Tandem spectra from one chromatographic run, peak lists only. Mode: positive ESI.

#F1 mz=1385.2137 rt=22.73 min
1262.1877 100
1278.3108 32
1277.3972 10
1260.6433 9
1350.6598 7
521.3898 7
1366.5743 7
1174.1730 7
1263.7461 6
1216.8081 6
1297.5480 6
1159.1700 5
1154.6790 5
1279.0491 5
708.9319 4
1340.2538 4
1188.3418 4
1074.9640 4
1199.3866 4
1325.0663 4
1125.1411 3
1202.9540 3
1173.2406 3
1307.5444 3
1327.4003 3
1157.6169 3
802.7219 3
1204.8931 3
1105.0122 2
1357.1426 2
1367.4102 2
1192.0588 2
1092.7528 2
1223.1401 2
1088.1322 2
1328.5914 2

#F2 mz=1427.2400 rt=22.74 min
1346.6361 100
1383.6267 85
1392.9698 77
1293.8790 65
915.2755 65
1339.1487 54
1384.2885 50
1156.0200 50
1269.5269 46
1167.4091 43
1266.7094 42
1126.7743 40
1031.0773 37
1338.1205 35
762.6064 33
1367.3506 33
1409.3706 30
1067.4380 30
1324.4426 29
1126.1077 27
989.0239 27
1257.8683 26
1384.9645 26
1397.3890 26
1392.2778 26
932.7601 25
1032.4796 24
1063.0250 23
965.9371 23
724.4986 22
1309.8911 21
1197.7335 21
1029.6000 21
936.2074 20
1196.1204 18
1307.4427 18

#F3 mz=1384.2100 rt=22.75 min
1261.1493 100
1276.8076 48
1366.5479 26
1324.2568 24
1323.2725 15
1260.2682 14
1365.5730 13
1277.5831 13
1173.2946 12
929.7734 12
1339.7245 10
1349.3693 10
1187.0189 10
1183.6843 8
1210.2556 8
1368.0868 7
1023.8984 7
439.3759 7
1369.2206 7
1241.8855 7
1207.1333 7
1114.1934 6
1296.0662 6
711.4050 6
1087.6376 6
488.2800 5
999.7028 5
813.6079 5
1008.1677 4
1254.5835 4
885.8563 4
1030.5885 4
1152.1975 4
677.5044 4
1039.3546 4
503.5395 4

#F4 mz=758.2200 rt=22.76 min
299.0614 100
281.0507 92
359.0280 76
149.0448 72
415.0362 67
341.0176 65
355.0696 52
221.0843 49
225.0427 36
239.0946 22
344.9761 21
429.0883 20
285.0092 16
167.0552 13
147.0656 10
326.9651 9
475.0025 8
400.9840 6
207.0319 6
503.1071 5
223.0633 5
266.9987 4
295.1029 4
460.9512 3
324.9856 3
418.9960 2
209.0115 2
283.0294 2
227.0219 2
342.9965 1
399.0042 1

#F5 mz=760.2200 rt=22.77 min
299.0612 100
149.0447 98
281.0506 92
221.0842 59
359.0278 55
417.0345 47
341.0175 46
301.0582 46
361.0257 43
225.0428 43
355.0695 40
300.0617 39
283.0479 37
415.0362 37
282.0510 37
343.0156 34
360.0282 31
357.0674 30
416.0363 29
239.0947 26
342.0175 25
356.0701 21
167.0551 18
344.9753 17
223.0801 14
222.0845 14
147.0655 14
285.0094 13
431.0857 13
150.0435 12
151.0414 11
227.0386 11
346.9727 11
429.0894 10
226.0429 10
430.0897 9

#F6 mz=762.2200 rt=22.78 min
149.0447 100
301.0584 81
361.0260 73
283.0480 70
281.0503 58
299.0614 57
343.0152 55
417.0344 54
300.0620 44
282.0510 43
221.0840 43
357.0673 43
225.0426 37
359.0298 35
223.0805 34
418.0340 34
151.0413 31
360.0287 31
419.0323 28
341.0165 27
362.0258 25
355.0691 24
416.0358 23
222.0846 23
284.0480 23
302.0591 23
342.0172 22
356.0706 22
344.0149 21
227.0387 20
358.0684 20
239.0947 18
167.0552 18
150.0433 18
363.0237 17
346.9736 17

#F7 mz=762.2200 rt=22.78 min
505.1934 100
507.1251 92
283.0829 86
506.1716 80
281.0571 65
431.1353 57
282.0834 53
432.1313 40
504.2050 34
433.1523 31
284.0993 30
430.1493 26
301.0570 22
299.0571 22
429.1615 18
503.1553 17
300.0583 17
343.1148 17
357.1061 17
285.0870 14
302.0401 11
356.1136 11
417.1052 10
342.0583 9
745.3022 9
344.0765 8
355.1895 8
359.1168 7
358.1369 7
341.1487 7
418.0724 6
744.1835 6
303.0703 6
361.1473 5
419.0872 5
267.0240 5

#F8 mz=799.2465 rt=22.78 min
547.4936 100
781.7939 90
780.7676 66
755.7238 48
569.3941 36
669.4818 32
381.3859 29
667.7094 26
465.3936 25
637.4902 25
723.1690 25
731.8475 23
573.1584 22
741.2312 21
687.3929 21
521.3824 20
596.3777 20
497.3766 20
682.7376 20
612.3629 19
539.4849 18
663.4294 18
307.1898 18
738.7982 18
283.1953 18
512.2042 17
699.0241 17
553.6199 17
401.4562 16
462.2001 15
525.4703 15
739.4135 15
529.4504 15
696.6964 15
493.5704 14
623.3836 14

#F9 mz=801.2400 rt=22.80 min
559.3066 100
740.7877 87
743.7133 81
739.7084 74
429.2441 69
738.2452 60
741.7930 56
715.8881 55
585.5495 55
583.5779 53
765.6212 49
486.3502 46
687.8741 45
717.0760 44
776.1315 44
425.3941 44
764.7139 38
251.2988 36
729.4844 35
783.7981 34
264.9269 34
565.5776 34
501.1404 34
445.4523 34
523.1901 32
525.4779 31
549.0181 30
782.7634 29
572.3727 29
456.2828 29
351.1237 28
607.7335 27
623.6276 27
757.8583 25
736.7154 24
376.2026 24

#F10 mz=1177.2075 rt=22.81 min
1143.0948 100
1041.0627 67
1129.1729 43
1055.1030 21
1161.1122 21
967.2529 16
1145.1892 9
1071.2396 8
952.9846 7
1128.2786 7
1041.9348 5
819.1528 4
534.8952 2
951.1485 2
745.0635 2
1143.8154 2
966.4787 2
877.0174 2
597.0216 2
907.2354 2
906.3915 2
638.2781 2
833.2123 2
1053.9197 2
981.4096 2
879.2269 1
1039.1996 1
671.3510 1
831.2593 1
952.0546 1
832.3734 1
668.8978 1
1139.9377 1
1056.5555 1
624.1680 1

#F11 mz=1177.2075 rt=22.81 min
1142.2244 100
1040.2002 87
1128.3500 50
1054.3143 26
1144.2500 21
1127.6445 18
1070.2051 17
966.2444 12
1141.1882 11
965.1270 10
952.2458 9
1039.2026 9
1159.8156 8
1069.5349 4
951.2080 4
1053.3312 4
1067.6930 3
744.2634 3
818.1237 3
878.3530 2
1056.3694 2
994.3070 2
817.2661 2
771.2858 2
895.0429 2
906.0936 2
609.2618 2
415.2186 2
758.2132 2
891.0374 2
803.2739 2
1116.5372 2
1142.8478 2
1132.4523 2
877.2628 1
743.3548 1

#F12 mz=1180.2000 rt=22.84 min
1145.3007 100
1131.2827 43
1043.2936 30
1144.5673 19
1057.2635 15
969.2441 13
1163.4299 13
1147.5322 13
1073.2256 10
1162.3856 8
1041.6102 7
1130.1885 7
1042.5601 6
967.6303 5
955.0972 5
881.2111 5
1146.9130 5
968.3301 5
1056.2081 4
834.6366 3
569.6276 3
1146.1880 3
908.2134 3
907.5380 2
535.1562 2
1040.6899 2
879.3389 2
1006.2947 2
992.7568 2
953.8300 2
1148.2903 2
856.0557 2
344.9421 2
747.2493 2
1058.9523 1
1017.2672 1

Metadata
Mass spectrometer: LTQ Velos ETD
Study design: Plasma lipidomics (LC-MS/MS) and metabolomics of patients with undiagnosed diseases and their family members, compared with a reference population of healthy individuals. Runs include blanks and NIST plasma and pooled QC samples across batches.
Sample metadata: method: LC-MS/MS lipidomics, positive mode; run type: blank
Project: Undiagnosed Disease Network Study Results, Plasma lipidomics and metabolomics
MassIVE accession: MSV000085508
